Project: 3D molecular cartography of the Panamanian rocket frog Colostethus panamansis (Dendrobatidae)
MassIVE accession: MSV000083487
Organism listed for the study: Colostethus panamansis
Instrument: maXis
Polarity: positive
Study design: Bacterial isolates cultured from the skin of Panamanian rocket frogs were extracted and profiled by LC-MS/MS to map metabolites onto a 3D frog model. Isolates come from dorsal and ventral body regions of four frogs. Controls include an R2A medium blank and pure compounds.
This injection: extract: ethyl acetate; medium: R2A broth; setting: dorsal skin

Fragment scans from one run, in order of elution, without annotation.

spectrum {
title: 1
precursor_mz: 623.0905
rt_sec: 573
# M/Z,rel. int.
269.9827,5
287.9967,5
289.9939,6
291.9893,5
332.0110,14
334.0081,5
352.0209,6
354.0164,5
374.0253,5
394.0365,21
414.0475,16
416.0440,16
456.0644,18
458.0591,7
476.0742,17
478.0700,35
479.0686,5
540.0966,100
541.1002,14
558.1115,35
559.1135,5
}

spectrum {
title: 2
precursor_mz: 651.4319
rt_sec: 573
# M/Z,rel. int.
126.0736,4
136.0946,4
182.1108,3
183.1814,12
195.1488,11
197.1606,6
211.1804,17
212.1830,4
225.1626,3
226.1603,3
233.1917,2
239.1786,6
243.1747,2
268.2475,2
280.2505,31
281.2513,8
308.2505,26
312.2447,10
322.2303,37
323.2353,4
326.2502,3
330.2137,3
330.2591,31
331.2644,2
381.2738,2
392.2796,4
409.3223,4
416.2132,2
419.3040,6
427.3283,100
428.3322,19
429.3360,5
504.4078,3
524.3521,3
532.4042,3
649.4136,3
}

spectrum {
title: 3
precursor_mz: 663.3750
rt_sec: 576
# M/Z,rel. int.
113.0853,31
120.1025,65
136.0982,63
148.0923,36
159.1204,33
189.1166,43
200.1094,28
201.1310,32
213.1619,25
217.1580,25
224.1120,36
241.1183,24
244.1759,33
245.1647,35
246.1646,28
268.1393,26
280.2104,40
288.1308,27
307.1753,26
313.0771,33
321.1977,24
340.1712,35
342.2231,36
359.1938,25
370.2308,35
372.2131,25
378.2638,26
455.3013,36
494.2912,25
543.3225,28
544.3199,29
560.3828,91
561.3759,55
588.3573,30
606.3904,93
622.1323,100
}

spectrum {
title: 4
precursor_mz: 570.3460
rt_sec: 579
# M/Z,rel. int.
97.0462,3
120.0998,2
126.0746,5
136.0849,30
167.1448,3
183.1412,5
195.1462,5
225.1614,4
227.1021,3
230.1533,2
263.1834,100
264.1884,13
265.1913,2
308.2145,9
314.2392,3
360.2531,83
361.2546,24
362.2601,3
}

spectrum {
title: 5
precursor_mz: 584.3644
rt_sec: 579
# M/Z,rel. int.
103.0738,5
112.0660,4
120.0996,14
121.1066,4
136.0950,8
180.1003,4
181.1256,7
183.1771,4
192.0894,5
215.1725,7
217.1714,6
225.1598,5
229.1922,100
230.1953,17
245.1208,7
245.1681,6
255.1531,4
260.1960,7
261.1313,6
263.1783,5
279.1916,6
281.1904,4
313.2566,4
327.1940,5
328.2178,5
330.2834,5
336.2324,7
339.1518,5
340.2344,6
341.2067,6
360.2523,8
376.2877,8
414.2347,5
426.2724,5
558.1151,7
582.3586,6
}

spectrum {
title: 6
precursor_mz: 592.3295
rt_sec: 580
# M/Z,rel. int.
110.0675,9
120.0992,10
121.1012,14
128.1273,13
136.1002,21
144.1738,10
147.1269,8
154.1164,10
155.1045,14
170.0885,12
171.1090,15
176.0949,10
200.1388,9
211.1418,14
213.1639,11
217.1168,15
219.1899,8
236.1721,10
265.2525,8
267.1828,11
298.2293,11
310.1931,10
323.1624,9
343.2413,9
348.2167,21
370.7072,9
382.2367,16
383.2262,9
405.1956,8
445.2818,100
446.2769,24
466.1991,8
503.3857,9
517.3443,8
574.3062,9
590.3413,10
}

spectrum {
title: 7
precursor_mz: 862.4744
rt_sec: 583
# M/Z,rel. int.
136.0824,3
166.1099,6
169.1618,25
170.1652,3
181.1345,2
197.1607,19
198.1599,2
209.1248,4
229.1573,2
229.1925,2
263.1836,100
264.1884,16
265.1900,2
298.2293,10
326.2277,52
327.2301,14
344.2188,2
372.2192,30
373.2239,9
374.2367,4
392.2479,6
443.3040,17
444.3220,5
445.3078,2
471.3043,35
472.3177,6
570.3843,3
572.3616,4
588.4054,19
589.4067,5
600.3674,20
601.3770,6
}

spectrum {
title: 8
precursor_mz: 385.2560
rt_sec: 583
# M/Z,rel. int.
109.0810,16
116.1235,17
121.0491,17
128.1320,19
140.0986,100
141.0908,46
142.0963,16
148.0951,14
160.1306,14
169.0877,15
182.1340,18
188.0826,16
192.0806,20
192.1166,24
195.0434,19
196.2121,18
197.1322,25
209.1646,15
215.1174,14
231.2128,17
234.1885,14
237.1676,19
243.1380,18
255.2292,14
264.1242,14
265.1331,14
266.1483,15
272.1271,20
277.1464,29
277.2053,20
283.1594,17
284.2903,15
302.1806,15
311.1953,15
331.1884,17
383.2321,15
}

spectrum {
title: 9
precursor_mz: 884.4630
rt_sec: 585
# M/Z,rel. int.
120.0990,45
136.0833,72
159.1057,50
171.1131,53
173.1262,45
224.1142,76
249.1343,49
267.1594,61
280.1741,66
286.1884,67
300.1923,49
302.1960,48
303.1761,70
344.2404,52
360.2552,100
377.2732,65
439.3415,56
445.2454,46
466.3245,52
488.1584,48
519.3154,54
529.3906,46
546.2751,52
578.3821,47
580.3656,53
594.3523,76
596.2167,54
612.4120,77
613.8075,61
622.3565,54
624.2935,62
641.4207,52
710.4216,49
737.4530,63
739.4596,49
882.4863,59
}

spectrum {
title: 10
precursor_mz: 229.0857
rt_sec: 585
# M/Z,rel. int.
108.0620,10
123.0756,3
125.0914,5
158.0533,32
159.0545,4
160.0534,3
183.0859,3
184.0743,3
186.0850,5
212.0734,100
213.0768,16
214.0720,4
}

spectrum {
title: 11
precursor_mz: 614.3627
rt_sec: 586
# M/Z,rel. int.
102.0714,55
130.0698,6
132.1247,15
136.0861,7
181.0880,9
195.1102,15
197.1618,100
198.1640,13
211.1433,6
213.1215,14
225.1626,37
226.1711,9
231.1349,6
241.1237,87
242.1267,11
243.1743,75
244.1737,26
245.1496,6
259.1366,53
260.1368,5
261.1921,14
270.1566,5
308.2155,10
314.1578,6
326.1852,7
326.2297,13
328.1833,6
339.2057,6
354.2265,81
355.2115,6
355.2332,6
372.2578,6
391.2726,7
437.2724,8
455.2910,9
483.2978,15
}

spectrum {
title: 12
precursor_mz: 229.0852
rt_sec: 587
# M/Z,rel. int.
96.0976,2
108.0614,11
108.0792,3
125.0952,4
131.0369,3
140.0799,3
158.0529,41
159.0554,2
170.0592,3
184.0774,2
186.0898,4
212.0732,100
213.0745,11
214.0690,2
}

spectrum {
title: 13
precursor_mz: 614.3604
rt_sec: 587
# M/Z,rel. int.
102.0718,30
124.1159,5
130.0701,15
132.1248,23
136.0984,6
173.1213,10
174.1239,5
183.1829,5
195.1082,12
197.1613,84
198.1659,15
209.0925,6
211.1375,7
213.1254,6
213.1506,6
225.1608,38
226.1670,21
229.1056,5
229.1935,12
241.1222,53
242.1210,8
243.1738,100
244.1774,17
259.1364,32
260.1430,7
261.1936,11
295.2040,5
308.2139,11
309.2245,7
326.2335,10
354.2247,49
355.2407,7
356.2245,7
372.2368,11
483.2868,6
550.3337,5
}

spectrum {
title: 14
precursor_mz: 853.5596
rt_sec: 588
# M/Z,rel. int.
183.1799,100
184.1810,8
211.1803,28
212.1782,6
217.1712,5
229.1910,9
230.1221,6
231.2120,10
232.2121,6
266.1574,40
267.1606,9
296.2816,6
306.1988,6
324.2813,19
325.2889,7
385.2505,76
386.2601,10
387.2409,5
413.2536,65
414.2527,17
441.3828,43
442.3880,10
483.3331,7
484.3357,4
510.3206,31
511.2913,7
529.3078,10
574.2273,5
595.4271,53
596.4346,20
597.4391,7
623.4268,51
624.4268,20
708.5082,5
736.5382,9
737.5269,8
}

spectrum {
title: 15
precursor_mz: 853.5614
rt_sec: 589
# M/Z,rel. int.
136.1245,6
183.1802,100
184.1873,7
198.1107,5
211.1798,23
215.1778,7
217.1821,5
227.2128,6
229.1932,13
231.2128,8
254.1278,9
266.1598,47
267.1748,6
286.1918,7
313.1631,5
324.2810,30
360.2553,6
385.2475,42
386.2574,20
398.1749,6
413.2515,74
414.2476,14
441.3816,32
442.3968,6
483.3297,7
499.3158,5
510.3331,27
511.3150,11
512.3196,6
595.4269,43
596.4332,16
623.4232,35
624.4253,16
639.4074,6
736.5443,13
737.5244,8
}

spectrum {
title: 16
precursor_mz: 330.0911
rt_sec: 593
# M/Z,rel. int.
99.0016,15
110.1152,3
119.0742,3
120.0914,3
133.1225,3
136.0849,100
136.1110,3
137.0900,19
148.1090,3
151.0580,3
154.1140,4
156.1622,3
168.1472,3
169.0662,3
173.1047,3
173.1620,3
183.1486,3
185.0742,3
197.0926,3
197.1703,3
200.1435,3
206.1245,3
207.1315,3
208.1272,3
213.0531,3
228.1121,3
228.1406,4
231.0142,3
236.2134,3
239.0654,3
265.1384,3
277.2589,3
280.1314,3
286.1216,3
311.2155,5
328.2527,3
}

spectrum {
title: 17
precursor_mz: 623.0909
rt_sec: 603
# M/Z,rel. int.
269.9811,4
287.9972,7
289.9951,8
290.9763,7
291.9884,6
332.0087,14
334.0092,4
352.0211,8
354.0242,5
374.0266,5
392.0409,5
394.0365,24
396.0354,7
414.0456,20
416.0447,15
456.0658,25
458.0635,5
476.0755,23
478.0697,43
479.0704,5
540.0988,100
541.0997,15
558.1111,36
559.1133,5
}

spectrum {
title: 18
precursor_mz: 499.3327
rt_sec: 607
# M/Z,rel. int.
109.0422,81
136.0997,86
147.0697,65
167.1527,58
170.1381,70
178.1082,64
179.1194,63
182.0897,64
189.1120,97
191.1669,62
195.1347,68
198.0915,69
205.1199,66
213.1659,99
224.0682,64
228.1179,66
240.1319,60
253.1765,60
259.1141,72
270.1545,62
272.1146,84
296.1803,59
297.2300,64
306.1571,89
310.1678,83
315.0241,62
318.2465,64
320.1320,64
335.2728,100
337.2456,70
376.2505,61
423.2066,60
433.2632,89
436.2697,61
452.3237,62
456.4428,64
}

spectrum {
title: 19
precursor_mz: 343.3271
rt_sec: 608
# M/Z,rel. int.
95.0669,3
95.1045,6
113.0492,4
113.1289,3
114.1193,3
135.0983,3
141.1270,26
142.1290,5
155.1809,3
169.1268,7
171.1152,3
174.0610,3
181.1853,3
183.2047,13
185.1039,5
186.1604,4
187.1257,3
194.1062,3
197.1261,3
202.1895,3
211.1429,14
212.1454,5
213.1333,4
223.1345,3
229.1991,3
240.2724,100
241.2765,25
246.1351,3
254.1562,3
272.1821,3
278.1223,3
282.2705,3
310.0904,2
314.1673,3
325.1763,4
341.3208,3
}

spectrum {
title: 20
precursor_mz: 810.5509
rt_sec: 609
# M/Z,rel. int.
114.1225,8
147.1000,10
151.0739,9
159.1257,8
179.1460,7
183.1774,33
189.1250,9
194.1478,7
211.1734,8
229.1914,100
230.2092,12
255.2203,7
319.0616,7
329.0719,7
369.1990,8
372.2563,16
373.2620,11
380.0836,7
404.1992,13
439.3714,20
441.3283,15
452.2902,9
469.3232,66
470.3283,24
476.3404,8
480.3095,7
488.1365,7
496.3100,8
511.3329,7
526.3124,7
551.2510,8
554.4367,8
582.3713,8
582.4376,18
679.4712,8
697.3922,8
}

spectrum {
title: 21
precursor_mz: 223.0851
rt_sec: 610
# M/Z,rel. int.
96.0637,47
107.0799,31
109.0792,53
109.0942,54
117.0016,40
123.0652,32
123.0779,44
123.1013,35
129.0654,27
131.0694,43
133.1239,50
137.0684,32
137.0915,54
138.1076,31
151.1197,32
158.1247,40
160.1243,51
163.1439,38
169.0888,35
176.0599,34
176.0933,50
179.1430,65
181.1621,54
182.0999,47
191.0320,63
192.0336,51
207.0658,100
207.1408,31
207.9886,44
208.0649,51
209.0487,66
210.0334,29
215.0213,54
}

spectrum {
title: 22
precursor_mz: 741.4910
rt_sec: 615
# M/Z,rel. int.
120.1027,18
204.1396,8
227.1540,10
228.1672,8
231.2056,15
245.1306,22
255.1557,24
281.1348,7
283.1560,100
284.1625,16
298.1917,9
302.1612,21
329.2284,10
351.2814,9
360.2649,7
362.3011,7
369.2412,8
380.2248,55
381.2061,8
381.2331,9
381.2708,9
383.2437,8
404.2213,8
415.2534,7
417.2114,25
426.1860,7
437.2675,8
454.3170,11
489.2977,7
493.3325,17
497.3366,7
518.3078,8
564.3074,10
578.3181,7
622.1378,7
739.4490,20
}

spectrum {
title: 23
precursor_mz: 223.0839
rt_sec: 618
# M/Z,rel. int.
95.1043,12
99.0644,14
106.0778,11
106.9760,9
108.0962,10
112.0974,9
137.0292,10
137.0930,9
146.0526,9
149.0975,13
150.1098,12
152.1153,9
162.1537,14
169.0585,21
171.0441,10
177.1608,9
180.9780,10
191.0344,76
192.0301,41
193.0411,12
193.0826,12
194.1503,10
195.0278,10
195.1023,13
196.1179,14
197.0498,30
205.1756,17
205.9868,11
207.0668,100
208.0689,27
209.0498,71
211.0462,14
215.0262,12
217.0350,15
}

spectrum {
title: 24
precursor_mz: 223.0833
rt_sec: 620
# M/Z,rel. int.
105.0890,44
109.0901,26
122.1368,52
123.9082,100
126.1146,47
130.0876,39
141.1215,38
148.0948,43
149.1049,28
151.1102,27
164.1333,34
165.0849,30
165.1135,41
167.1029,27
170.0701,25
177.1541,25
179.1353,38
191.0209,32
192.0393,28
207.0700,92
208.0683,28
208.1118,28
209.0461,72
215.0233,24
}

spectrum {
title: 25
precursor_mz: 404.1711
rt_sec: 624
# M/Z,rel. int.
98.9976,8
116.0661,5
119.0583,6
120.1007,10
130.0712,6
134.0715,5
136.0598,5
136.0846,100
137.0372,5
138.0753,5
155.0425,5
159.1011,6
165.0216,15
169.0903,5
169.1045,5
180.1368,6
185.1594,5
191.1801,5
192.1517,5
195.0406,7
196.2330,5
197.1287,5
202.1670,6
208.8736,5
212.1371,7
213.0533,17
225.1263,5
228.1369,5
232.1464,6
240.1027,5
240.1908,6
257.1294,6
257.1596,5
283.3039,6
358.1988,6
360.2100,5
}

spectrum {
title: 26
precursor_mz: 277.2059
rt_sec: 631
# M/Z,rel. int.
105.0821,3
119.1157,3
123.0202,3
124.8586,4
136.1095,4
149.0787,4
157.1277,3
158.0849,5
158.1284,3
159.1239,4
161.1224,4
174.0959,4
178.1238,5
179.0681,3
179.1361,15
188.1156,4
189.1937,3
190.1898,3
191.1272,3
192.1393,4
204.1351,3
204.1733,4
206.9106,4
210.0936,3
217.1963,10
219.1782,11
220.1852,3
230.2927,3
233.1105,3
233.1824,3
233.2273,3
235.1740,6
235.2085,100
235.2735,4
236.2112,15
275.2090,3
}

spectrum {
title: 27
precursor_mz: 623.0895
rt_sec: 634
# M/Z,rel. int.
245.9753,4
269.9815,5
288.0001,5
289.9929,8
290.9768,6
291.9922,5
311.9992,6
330.0125,5
332.0085,15
334.0023,4
352.0193,11
354.0121,4
374.0253,5
394.0372,21
396.0363,5
414.0465,15
416.0446,21
456.0645,19
458.0592,9
476.0737,24
478.0687,39
540.0970,100
541.1030,10
558.1078,39
559.1058,4
621.5202,9
}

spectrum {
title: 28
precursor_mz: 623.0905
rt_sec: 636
# M/Z,rel. int.
207.0056,4
269.9821,8
274.9807,5
287.9970,6
289.9936,8
290.9765,5
292.9723,4
310.0022,4
311.9996,6
330.0140,5
332.0087,12
334.0052,4
352.0215,9
354.0143,6
374.0336,5
392.0380,5
394.0351,22
396.0297,5
414.0432,15
416.0414,16
456.0626,20
458.0594,10
476.0726,28
478.0688,42
479.0695,7
540.0959,100
541.0989,15
558.1110,32
559.1085,4
621.5165,4
}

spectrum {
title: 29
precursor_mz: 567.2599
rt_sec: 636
# M/Z,rel. int.
109.0923,27
123.1017,26
137.0440,25
152.1125,35
164.9444,28
170.0918,37
180.0918,25
183.1313,26
197.1189,25
209.1463,25
221.1620,24
237.1701,25
254.1427,29
255.1826,26
257.1867,31
258.1399,24
259.2203,24
262.1152,26
264.1355,28
293.1872,26
294.1629,27
303.1630,25
311.2402,25
312.0783,24
323.1696,25
355.2726,29
392.1785,24
419.3015,27
447.3578,25
453.3091,29
477.2883,100
478.2968,44
483.2547,26
521.4373,25
565.2914,30
565.4905,27
}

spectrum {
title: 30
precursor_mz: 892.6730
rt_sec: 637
# M/Z,rel. int.
135.1392,7
145.1268,5
163.1852,5
188.1234,5
191.0990,5
220.0771,12
230.1507,6
266.3044,7
268.2356,5
280.2233,5
284.1412,5
284.9192,5
304.1308,6
316.7223,6
322.2098,5
324.0744,6
354.2260,7
355.2988,5
455.3858,5
477.4212,6
480.2474,5
539.3783,6
545.2531,5
547.4650,5
551.3471,6
551.4558,7
552.2223,5
567.3918,5
569.2360,5
589.6168,100
590.6198,42
591.6176,5
597.3538,6
619.3660,5
830.4949,6
856.7169,6
}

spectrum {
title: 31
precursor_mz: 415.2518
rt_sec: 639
# M/Z,rel. int.
107.0979,12
109.0812,3
111.0598,3
112.0690,4
114.0346,3
115.0772,3
116.0743,3
119.1042,100
120.1103,18
133.0876,8
135.1001,10
136.0901,3
142.0699,3
144.1024,3
147.1276,2
148.0914,2
150.8968,3
165.0805,3
172.1301,3
173.0460,2
182.1540,3
184.0539,3
199.1046,3
201.0886,3
207.0492,3
207.1093,2
268.1844,3
270.1133,3
270.1749,3
281.1870,2
291.2229,2
304.2339,3
336.2935,3
340.2623,3
381.3527,5
398.4577,3
}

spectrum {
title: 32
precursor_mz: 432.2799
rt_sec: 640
# M/Z,rel. int.
103.1418,7
105.0866,9
107.1037,26
108.1104,9
111.0823,7
119.1040,86
120.1079,23
134.0476,9
135.1027,100
136.1077,20
150.1169,6
152.1300,5
153.0963,7
159.0044,8
195.1756,6
200.1213,7
201.1237,5
215.2168,7
219.0253,6
221.1990,13
224.2022,6
245.1152,6
249.1118,6
249.2009,6
255.1563,5
277.1985,5
281.1750,7
286.1904,5
311.3379,9
342.2383,6
389.2492,16
415.2937,8
416.2218,6
429.3537,5
430.2912,9
430.3806,10
}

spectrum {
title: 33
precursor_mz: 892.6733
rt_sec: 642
# M/Z,rel. int.
107.1034,6
107.9297,7
111.0975,6
120.1360,7
121.1245,6
173.1356,6
188.1185,10
219.1773,6
220.0737,7
254.1457,6
276.1066,7
290.0929,5
304.1286,5
314.1603,6
330.0872,8
332.1464,5
334.1802,6
356.1650,6
378.2219,5
422.2819,5
445.2200,6
477.2774,5
488.1604,6
493.2697,8
526.3889,6
555.1831,6
584.3928,6
589.6159,100
590.6284,68
591.6197,6
593.6262,7
618.1998,6
622.9153,7
673.3926,7
808.6705,10
874.7350,6
}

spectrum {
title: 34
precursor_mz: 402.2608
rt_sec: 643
# M/Z,rel. int.
98.0793,12
99.1104,7
113.0823,9
114.1103,7
118.1089,13
122.1236,11
133.1185,6
135.1040,6
136.0833,40
137.0847,10
144.1260,20
153.1277,14
154.0968,6
157.1228,10
158.1065,9
159.0592,7
167.1457,10
177.0978,8
183.1816,12
184.1871,6
191.1259,6
194.1224,6
196.0796,6
197.1623,7
201.1566,11
211.1614,9
213.1564,14
214.1205,6
223.1025,7
234.2265,7
239.1737,8
243.1767,24
257.1933,100
258.2013,7
295.7635,6
296.2198,6
}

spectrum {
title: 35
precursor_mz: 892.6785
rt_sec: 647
# M/Z,rel. int.
119.1007,5
183.0909,4
188.1213,8
212.1624,4
220.0774,14
240.2774,4
265.2917,7
290.0856,4
292.1143,4
294.3245,5
301.0903,4
304.1306,5
307.1786,5
311.0893,4
325.3453,4
328.2195,5
349.1033,4
353.1848,4
357.2136,5
365.2597,5
391.2392,5
437.2849,5
453.3347,4
490.2401,7
493.3516,4
501.2625,5
510.2781,4
558.3713,4
589.6151,100
590.6209,43
591.6193,10
592.6335,7
809.6974,4
811.5392,4
839.9948,6
890.4968,5
}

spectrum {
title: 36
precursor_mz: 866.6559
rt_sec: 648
# M/Z,rel. int.
95.1039,8
136.0969,3
140.0986,3
169.1615,4
170.1157,4
179.2041,4
187.1416,5
188.1241,10
195.0987,4
204.1352,3
220.0724,12
246.1705,4
251.2755,4
279.1738,4
286.1163,6
304.1219,9
313.3228,4
326.1190,4
331.1755,3
356.0963,4
360.1717,3
372.2618,4
383.1545,3
421.1868,4
449.3961,4
512.2495,3
563.5959,100
564.5959,47
565.6050,8
571.0815,3
714.3412,4
782.6543,13
783.6649,4
824.5913,4
863.3035,3
863.5413,5
}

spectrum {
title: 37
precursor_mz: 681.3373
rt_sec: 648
# M/Z,rel. int.
134.0880,15
143.0887,16
146.0600,17
169.1249,22
173.1050,21
237.1889,15
240.1392,15
240.1606,14
251.1810,14
251.2046,15
289.1981,18
319.2871,20
333.3181,15
339.2674,18
353.2934,22
367.2271,20
395.1771,14
411.2331,15
437.2713,22
481.2770,15
545.3547,51
546.3837,17
589.3510,16
590.3829,22
591.3693,100
592.3735,17
593.3622,18
602.2296,15
607.4587,15
622.1545,19
635.3669,35
677.6039,26
678.5487,16
679.3594,16
679.4269,26
679.5748,67
}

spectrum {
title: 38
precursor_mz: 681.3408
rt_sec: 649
# M/Z,rel. int.
111.0219,15
136.0779,19
165.0491,18
173.1142,32
229.1831,15
245.0740,17
265.1838,25
275.0648,17
281.1503,16
309.2126,14
313.3368,22
315.1822,23
324.3882,16
330.1196,14
337.2917,17
343.9862,15
346.2764,18
348.1534,15
351.2756,22
354.3260,17
357.2495,24
365.2527,26
370.3010,29
383.2796,15
405.3289,15
423.9794,15
449.2404,14
545.3656,26
546.3854,16
571.2988,20
589.3514,38
591.3824,100
592.3689,24
593.3751,23
635.3740,32
679.5604,79
}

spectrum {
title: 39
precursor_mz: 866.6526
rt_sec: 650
# M/Z,rel. int.
95.0982,9
96.1019,4
107.1051,5
142.0862,4
171.1133,3
188.1185,12
197.2039,3
211.1398,4
217.1156,4
220.0753,5
239.2807,7
240.2825,4
244.1684,3
274.1248,3
286.1228,8
300.1540,4
304.1330,6
315.1965,4
332.2320,4
333.1626,4
409.2384,3
414.1820,4
422.2228,3
436.0287,3
452.3143,4
474.2986,5
489.1306,4
527.2916,4
563.5945,100
564.6002,37
565.2293,3
565.6021,4
567.5934,7
643.2766,4
765.5602,3
830.6808,6
}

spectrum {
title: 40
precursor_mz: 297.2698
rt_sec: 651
# M/Z,rel. int.
95.0641,10
107.1013,21
121.0527,11
121.0860,13
122.1252,11
123.1275,11
127.0970,13
149.1191,13
162.9981,10
179.1115,12
195.1242,14
203.2298,13
208.0745,13
224.1639,11
225.0825,15
225.1483,12
234.1127,13
239.2473,12
247.0691,13
250.1954,13
254.1775,11
256.1997,13
261.2676,12
265.0588,43
265.2657,11
266.0610,36
267.0422,100
268.0408,14
269.0301,18
270.0315,10
274.2191,11
281.1008,42
282.0953,20
283.0804,100
284.0747,38
285.0764,18
}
